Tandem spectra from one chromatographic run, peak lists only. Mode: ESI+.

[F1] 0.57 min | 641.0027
167.953 9
183.950 7
243.935 10
248.988 7
250.916 7
252.928 8
281.168 6
282.819 8
303.169 8
310.108 6
311.945 7
331.081 8
354.942 6
373.970 9
378.964 7
388.970 6
393.985 7
418.416 7
454.006 9
455.947 6
495.024 6
518.007 7
560.989 6
561.867 7
602.023 48
605.879 9
617.955 7
641.003 100

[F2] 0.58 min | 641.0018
206.009 13
210.920 13
224.979 15
247.934 23
251.948 11
252.932 18
268.952 11
268.984 13
359.247 12
371.906 14
371.981 16
397.966 11
437.944 13
450.653 11
467.804 12
476.982 13
504.002 14
517.996 15
519.999 14
545.998 12
557.978 16
561.969 11
562.010 16
582.028 19
601.981 25
602.020 47
619.971 14
640.999 100

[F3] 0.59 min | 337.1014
83.050 8
151.098 5
159.001 11
166.091 8
213.965 7
240.095 7
240.892 7
256.140 7
274.887 6
288.932 6
299.978 6
314.214 12
326.370 7
328.370 9
332.213 5
335.204 7
337.105 100

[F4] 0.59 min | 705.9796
84.962 9
86.913 5
125.988 4
179.115 4
252.906 6
271.934 4
272.933 4
300.989 4
371.976 8
382.943 5
407.902 4
470.847 4
477.985 4
540.017 5
542.002 4
586.933 4
589.990 5
602.028 18
606.121 5
622.029 6
633.482 4
641.034 6
642.511 4
644.007 100
645.011 36
671.951 4
681.658 5
705.979 56

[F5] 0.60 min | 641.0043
227.929 4
248.852 6
292.994 6
310.956 5
311.945 10
351.004 6
352.954 5
415.043 4
450.932 5
479.029 5
493.948 6
516.010 4
520.020 5
537.949 6
539.993 7
582.007 5
582.521 4
582.927 4
595.400 4
596.974 4
597.959 8
601.821 5
602.023 77
611.123 5
621.925 6
637.975 12
639.386 5
641.004 100

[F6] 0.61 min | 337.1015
158.928 63
175.986 53
176.056 90
178.111 50
200.944 87
208.055 68
220.902 90
232.012 66
251.105 58
260.921 68
270.293 53
273.858 42
278.992 100
299.155 63
314.891 53
321.125 68
331.984 61

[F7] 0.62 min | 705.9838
171.936 6
290.930 9
292.000 5
316.942 4
320.931 4
328.924 5
364.831 4
394.966 4
434.933 5
451.373 9
456.985 4
471.010 5
496.505 6
526.643 4
540.885 5
602.033 12
620.775 4
622.020 10
632.881 4
641.008 4
644.013 100
644.703 5
645.015 14
646.026 5
648.618 4
658.007 4
700.873 5
705.979 69

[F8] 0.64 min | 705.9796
123.998 5
173.010 6
243.956 7
268.920 5
302.998 5
383.132 5
397.667 10
428.082 6
455.982 5
477.995 5
538.008 10
539.396 6
540.807 5
550.989 5
575.531 5
583.012 5
602.023 26
603.020 15
612.854 5
617.970 6
634.420 5
643.924 5
644.008 100
645.008 27
645.999 9
685.879 6
685.983 10
705.978 59

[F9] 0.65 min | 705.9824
219.010 4
230.116 5
246.978 5
282.945 5
284.955 4
292.902 4
311.054 4
313.772 5
326.946 5
337.197 4
357.845 4
361.959 4
459.526 8
478.004 5
488.491 4
496.178 4
602.025 14
616.294 4
622.036 14
637.442 5
643.563 5
643.937 11
644.015 100
645.010 11
646.015 10
662.927 4
685.980 11
705.982 60

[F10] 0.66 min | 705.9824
354.888 4
393.040 5
406.036 4
459.063 4
487.133 3
490.827 3
505.984 4
506.019 4
507.823 5
580.486 4
583.430 3
602.017 22
619.430 3
621.919 4
622.036 14
640.992 5
643.767 5
644.008 100
644.971 4
645.018 5
665.983 3
671.892 3
677.974 3
705.980 54

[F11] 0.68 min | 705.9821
229.079 3
286.980 4
315.818 4
316.936 4
349.837 3
352.358 4
391.965 5
582.007 4
602.019 12
616.998 5
622.022 9
641.999 4
644.011 100
645.018 16
704.106 3
705.983 46

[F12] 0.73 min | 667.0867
136.062 7
212.929 8
245.926 5
246.904 4
271.933 4
289.998 5
312.925 4
375.998 4
388.262 4
393.965 5
444.879 4
456.012 4
471.830 4
475.989 5
477.985 14
509.934 5
524.064 5
543.082 6
550.044 4
565.118 4
621.175 4
622.029 100
623.033 15
624.023 5
639.005 5
641.034 5
641.201 4
643.522 7

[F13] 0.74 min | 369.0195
107.087 44
116.067 38
128.006 45
136.932 61
165.160 33
182.046 45
195.094 41
196.091 38
212.909 33
238.929 36
239.110 50
245.933 33
253.143 45
267.943 36
284.935 47
292.920 38
297.115 42
297.994 32
300.982 44
304.837 38
330.112 35
338.998 59
339.714 56
346.836 32
348.005 100
348.683 38
359.691 42
361.891 35

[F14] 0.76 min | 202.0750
84.960 100
97.994 51
111.941 42
115.957 51
116.064 44
116.975 67
128.953 49
129.018 36
149.982 60
159.949 42
162.127 44
176.980 78
178.022 49
178.969 67
180.994 67
195.986 44

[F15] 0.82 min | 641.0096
125.991 7
127.995 7
228.970 8
245.935 8
263.949 11
271.107 11
289.931 9
341.789 7
354.021 8
391.973 10
395.956 9
432.917 7
444.999 7
455.988 12
511.998 7
518.006 15
520.002 9
522.000 9
540.003 11
540.035 7
562.028 10
582.010 7
602.031 50
603.027 12
604.024 10
622.032 12
635.048 7
641.007 100

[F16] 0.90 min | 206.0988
118.064 10
130.059 5
143.073 13
144.078 4
146.059 32
147.063 5
149.060 3
159.092 4
162.003 4
184.967 3
188.069 100
189.070 23
190.066 4

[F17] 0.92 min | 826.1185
188.071 25
203.052 23
205.094 65
230.970 5
289.818 6
366.879 8
391.947 5
395.961 5
446.521 6
469.134 5
477.992 7
478.936 9
497.452 6
515.202 10
521.267 5
527.726 6
540.010 10
545.472 5
558.022 9
622.029 100
623.022 18
624.040 11
624.627 6
644.002 7
662.038 6
705.397 6
705.995 8
723.852 6

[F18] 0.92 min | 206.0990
115.051 5
118.064 11
132.083 4
142.066 4
143.070 4
144.080 12
146.058 26
147.064 6
159.093 6
170.059 5
188.068 100
189.072 18

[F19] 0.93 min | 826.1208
118.002 4
146.061 4
159.084 8
170.060 4
188.071 14
205.094 30
206.098 11
368.007 4
375.901 4
383.934 5
413.973 7
416.986 5
431.984 5
455.992 5
481.204 4
481.482 4
487.673 4
499.008 5
539.154 4
540.004 11
586.834 4
620.174 4
620.761 4
621.944 4
622.028 100
623.033 11
624.043 7
715.275 5

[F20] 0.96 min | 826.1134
146.057 5
188.068 13
205.093 34
206.102 9
244.078 3
269.938 3
393.955 3
394.052 3
410.880 3
466.505 3
540.089 3
558.012 8
568.937 3
621.951 5
622.025 100
623.036 19
643.963 3
644.023 4
706.223 4
736.030 4

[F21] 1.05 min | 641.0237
205.967 6
225.967 8
229.912 6
246.914 12
248.973 6
275.104 9
316.222 10
327.729 8
332.941 9
335.901 7
343.312 9
415.970 9
457.996 8
517.992 7
540.023 6
542.015 7
562.005 8
570.551 7
582.025 16
601.817 8
602.022 100
603.028 23
603.074 9
614.685 6
619.958 6
637.973 19

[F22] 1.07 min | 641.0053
125.988 6
180.945 5
229.993 7
246.907 5
247.931 6
251.909 5
268.982 5
269.929 8
276.984 5
277.070 5
329.094 4
337.108 4
371.945 5
391.972 5
414.825 5
422.100 4
493.939 6
518.015 7
537.989 8
539.988 6
540.190 6
582.010 10
602.028 52
602.971 5
603.039 8
604.006 6
621.977 6
641.005 100

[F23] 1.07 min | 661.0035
165.965 18
245.920 33
316.955 26
349.966 21
351.323 32
434.482 25
439.345 19
501.995 25
521.035 31
522.994 19
530.542 24
537.534 25
558.942 31
582.014 19
584.483 22
593.168 25
597.438 26
601.759 20
601.955 19
602.027 52
607.007 19
608.582 22
622.026 61
641.004 100
641.501 19
642.027 26
642.524 25
651.043 20

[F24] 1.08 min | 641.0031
212.911 5
228.974 5
263.076 6
267.008 6
267.904 5
269.928 5
337.209 5
348.995 7
372.000 6
374.953 6
398.968 5
441.192 6
445.885 4
455.974 9
461.191 5
472.796 6
528.129 5
542.006 10
542.114 5
550.749 5
562.010 8
566.571 5
568.199 7
581.990 6
602.026 74
602.108 5
622.039 5
641.001 100

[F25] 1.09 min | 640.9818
186.010 18
204.970 25
214.949 15
226.000 25
243.938 14
246.924 16
269.962 18
288.932 26
291.937 16
312.926 16
328.830 17
373.968 18
377.939 19
393.956 20
410.756 16
423.321 15
423.367 16
479.976 17
517.992 54
522.002 26
525.835 16
526.218 21
577.959 24
582.016 21
584.635 16
602.024 100
622.022 15
638.975 18

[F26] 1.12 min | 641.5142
128.992 11
234.901 9
236.893 11
242.923 13
264.928 9
265.937 9
279.975 10
288.991 9
289.933 13
290.924 11
298.001 13
311.943 12
413.974 9
455.987 14
481.885 10
492.341 9
518.010 20
519.001 9
521.986 11
542.011 20
561.995 15
572.136 10
579.911 9
582.018 33
601.979 18
602.020 100
603.013 9
617.960 29

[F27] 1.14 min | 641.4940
200.928 8
228.140 13
233.845 9
251.917 7
274.985 7
289.940 11
290.926 12
291.047 7
292.943 8
339.228 9
354.953 8
451.113 10
453.991 8
454.892 7
476.998 9
507.768 7
510.515 9
520.986 9
540.007 8
543.015 7
562.002 12
582.020 30
596.889 9
601.966 10
602.022 100
603.029 22
622.049 10
629.276 8

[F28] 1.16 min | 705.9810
83.023 3
123.988 3
319.653 5
371.970 3
455.991 4
542.007 3
582.010 3
602.023 13
603.027 4
622.030 9
640.999 4
644.013 100
645.017 12
646.024 4
685.980 3
705.980 40

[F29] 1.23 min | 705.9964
84.960 9
160.961 5
208.970 5
283.033 6
283.959 5
329.952 5
331.952 9
337.210 6
373.963 6
435.977 6
450.928 4
461.075 4
477.978 7
518.231 5
528.386 5
562.011 5
573.959 7
582.015 9
583.029 5
602.017 14
603.028 8
622.017 12
640.995 5
644.010 100
645.029 15
657.992 8
679.020 6
705.987 40

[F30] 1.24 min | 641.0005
171.953 9
204.971 6
206.126 9
209.027 6
225.966 10
245.933 9
255.927 9
285.943 9
288.926 11
289.028 7
311.190 6
336.955 7
397.952 9
435.982 6
471.468 9
475.994 6
477.990 7
491.068 7
518.000 11
521.440 7
560.656 7
562.017 10
582.019 12
602.020 50
603.019 17
633.187 9
637.970 9
641.004 100

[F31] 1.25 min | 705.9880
158.999 4
179.037 4
248.987 3
272.940 3
367.933 3
398.032 5
455.986 6
498.008 3
540.012 3
557.683 4
582.018 4
602.018 10
603.019 4
622.023 11
643.949 12
644.014 100
645.014 13
646.014 4
705.984 56

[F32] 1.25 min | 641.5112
125.988 21
210.915 23
212.917 14
213.853 11
243.946 12
266.926 12
270.943 12
336.009 17
337.100 14
370.948 12
375.957 14
387.262 15
394.378 16
403.714 15
435.984 15
453.177 12
471.193 12
497.974 14
501.989 22
518.005 16
540.031 11
562.007 22
575.750 12
582.031 19
602.018 100
603.595 19
604.481 12
637.975 20

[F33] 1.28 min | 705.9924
84.961 7
88.117 4
106.027 4
274.930 4
311.954 4
338.005 3
348.928 3
351.222 4
365.139 3
394.038 6
415.966 4
456.000 5
517.991 4
519.947 4
546.907 4
546.938 4
582.013 3
584.797 3
602.028 14
622.023 12
638.008 4
642.762 3
643.830 4
644.014 100
645.013 23
646.010 9
677.982 6
685.982 5

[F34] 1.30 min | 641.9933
158.967 16
185.946 13
228.922 16
234.929 13
266.924 14
267.932 35
287.948 15
297.001 14
311.946 15
333.000 15
349.964 13
351.964 14
375.901 14
394.973 16
458.003 18
464.144 13
496.770 16
535.959 15
538.019 17
540.021 40
542.025 31
561.990 17
582.032 20
602.013 100
603.034 21
617.970 25
619.908 13
622.014 26

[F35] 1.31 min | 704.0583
80.051 4
226.975 4
285.949 4
291.941 3
301.228 4
308.097 7
311.940 4
336.960 4
371.953 4
381.006 5
407.923 4
443.131 4
447.827 4
457.169 5
481.996 4
539.996 5
563.227 4
602.026 23
622.023 10
643.950 5
644.009 100
645.012 14
646.018 4
655.138 4
657.965 6
685.982 12
686.934 4
697.986 6

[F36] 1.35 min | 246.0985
85.106 51
136.921 26
161.872 23
177.004 42
235.012 32
237.014 27
237.093 38
246.100 100

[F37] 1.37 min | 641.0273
149.061 9
183.945 11
188.008 9
227.053 9
274.093 11
287.955 9
288.939 10
296.367 10
324.842 9
353.954 9
371.972 9
393.968 11
394.036 9
517.998 20
537.965 10
539.998 24
542.002 16
552.127 11
562.007 12
579.965 14
581.799 10
582.014 37
598.966 9
602.017 100
603.016 10
604.048 10
621.985 9
637.966 13

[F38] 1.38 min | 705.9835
82.948 4
192.029 4
278.902 3
290.942 4
298.027 4
398.017 3
577.940 3
582.021 6
602.022 8
622.010 5
641.008 6
644.011 100
645.019 12
650.484 4
650.963 3
685.975 5
705.981 41

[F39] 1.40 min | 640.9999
227.987 6
247.929 6
264.927 5
266.926 6
269.929 4
288.928 6
332.922 5
335.964 6
355.227 5
371.941 5
391.972 7
393.963 5
399.349 5
432.971 6
450.459 6
464.045 5
476.968 5
518.015 6
538.014 5
539.136 5
540.015 7
557.041 6
575.964 4
601.835 5
602.022 57
603.023 11
617.956 7
641.003 100

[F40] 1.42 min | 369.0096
106.050 47
113.948 53
121.075 48
186.134 45
189.159 36
217.073 34
243.936 34
248.896 34
269.971 45
276.969 53
288.920 47
296.921 34
308.987 53
331.211 36
331.958 34
339.008 100
339.216 55
340.985 50
341.204 59
348.721 47
349.010 88
349.967 55
352.718 59
352.945 38
355.915 57
358.021 76
360.002 40
369.009 45

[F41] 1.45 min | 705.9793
86.079 5
88.072 5
140.060 4
218.011 5
236.931 5
289.945 4
351.955 5
352.942 4
405.360 5
418.036 6
470.978 5
519.998 5
540.008 5
542.028 5
562.011 11
582.017 9
602.031 24
602.996 5
622.024 16
624.837 5
642.178 5
642.967 5
643.954 7
644.012 100
645.008 11
685.960 4
700.011 4
705.983 58

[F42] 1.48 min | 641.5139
182.942 10
204.982 13
227.956 33
229.913 10
247.909 10
247.930 12
255.981 15
283.905 15
333.947 14
354.964 12
360.016 12
366.372 12
371.969 15
391.977 10
393.974 18
435.972 22
453.984 12
518.010 37
522.001 14
541.990 14
562.003 19
579.118 10
582.024 15
596.230 13
602.021 100
618.053 10
639.926 18
641.505 81

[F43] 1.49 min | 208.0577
84.962 6
125.985 6
126.986 15
134.066 5
136.932 5
143.996 10
150.060 6
151.036 6
154.939 8
161.018 5
161.906 5
162.017 10
162.055 100
163.057 6
166.089 9
167.104 5
183.966 5
184.080 8
184.951 6
184.970 6
190.046 13
193.119 7
204.021 6
206.065 7
208.058 27

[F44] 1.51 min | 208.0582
84.962 9
102.965 8
105.018 4
105.034 4
125.986 7
127.041 5
134.057 8
144.045 6
148.035 4
158.969 4
162.054 100
163.063 4
177.003 6
180.955 7
184.968 12
190.047 35
191.054 5
197.012 8
200.137 7
202.998 4
208.058 16

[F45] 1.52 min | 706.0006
84.089 4
232.915 4
403.901 4
430.956 5
437.401 5
454.012 5
468.104 4
496.945 4
512.186 4
520.452 4
538.003 6
547.965 4
574.508 4
582.019 7
602.023 26
603.032 5
622.028 13
640.996 10
641.033 7
644.010 100
644.527 5
645.020 14
646.017 7
677.979 5
683.310 4
683.988 4
685.969 8
686.980 4

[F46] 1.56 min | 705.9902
84.944 4
185.039 5
229.974 5
300.965 4
311.950 4
313.944 6
323.883 5
345.410 4
415.953 7
455.980 7
476.981 4
484.882 4
521.991 4
601.593 4
601.965 6
602.017 25
608.428 4
622.017 12
623.027 5
641.014 6
641.207 4
641.501 5
643.131 4
643.944 11
644.010 100
645.018 21
669.158 5
679.988 8

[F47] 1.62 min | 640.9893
162.959 9
204.973 13
227.923 12
227.961 9
248.914 12
248.982 11
252.922 16
275.974 11
331.080 12
331.958 17
337.107 11
373.971 15
390.912 12
391.968 10
393.439 10
406.894 12
438.847 9
455.984 16
527.999 12
535.441 14
537.994 10
541.576 12
562.882 10
582.032 24
598.382 14
602.021 100
603.026 23
621.977 11

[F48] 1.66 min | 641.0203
173.965 9
189.002 9
212.913 18
247.928 10
250.971 15
254.923 22
285.929 12
301.208 8
313.940 10
351.956 8
353.148 10
373.967 18
387.990 9
391.969 10
430.212 12
454.002 9
455.961 8
455.989 11
457.978 9
472.546 13
539.980 9
562.002 16
579.985 9
582.019 13
601.477 9
602.029 100
602.123 9
622.036 15

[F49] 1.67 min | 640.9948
137.148 4
211.065 3
227.960 6
229.983 4
287.950 4
316.954 4
329.964 5
332.935 4
435.981 6
466.496 5
537.967 4
542.009 7
544.006 3
549.592 3
558.701 5
562.014 6
582.010 6
582.131 4
602.026 54
603.025 6
617.972 8
622.808 5
637.470 4
639.005 7
641.004 100

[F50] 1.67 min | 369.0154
121.101 51
138.986 55
147.063 61
187.944 51
196.925 53
204.970 43
223.946 59
229.927 61
245.933 88
247.923 59
270.919 43
274.930 43
276.986 55
285.947 78
297.986 53
309.948 73
313.901 57
316.995 69
317.990 45
319.991 57
330.175 47
338.997 63
339.212 100
348.732 43
349.013 59
354.380 69
357.987 55
360.015 55

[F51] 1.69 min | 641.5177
103.007 9
135.005 8
149.948 10
245.840 10
247.932 15
331.977 8
348.751 8
355.212 8
371.948 9
373.979 8
415.959 9
441.059 9
447.216 9
451.936 8
455.979 8
473.978 8
480.993 9
518.007 32
542.000 8
552.030 8
576.839 9
579.952 10
582.017 25
602.021 100
603.021 21
617.964 11
637.976 18
638.976 11

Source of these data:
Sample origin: Homo sapiens
Mass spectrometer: impact
Method: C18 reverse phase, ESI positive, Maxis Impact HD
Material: feces
Time: day 18
Extract: ethanol-water (9:1)
Clinical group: healthy
Title: Malawi Legume Study
MassIVE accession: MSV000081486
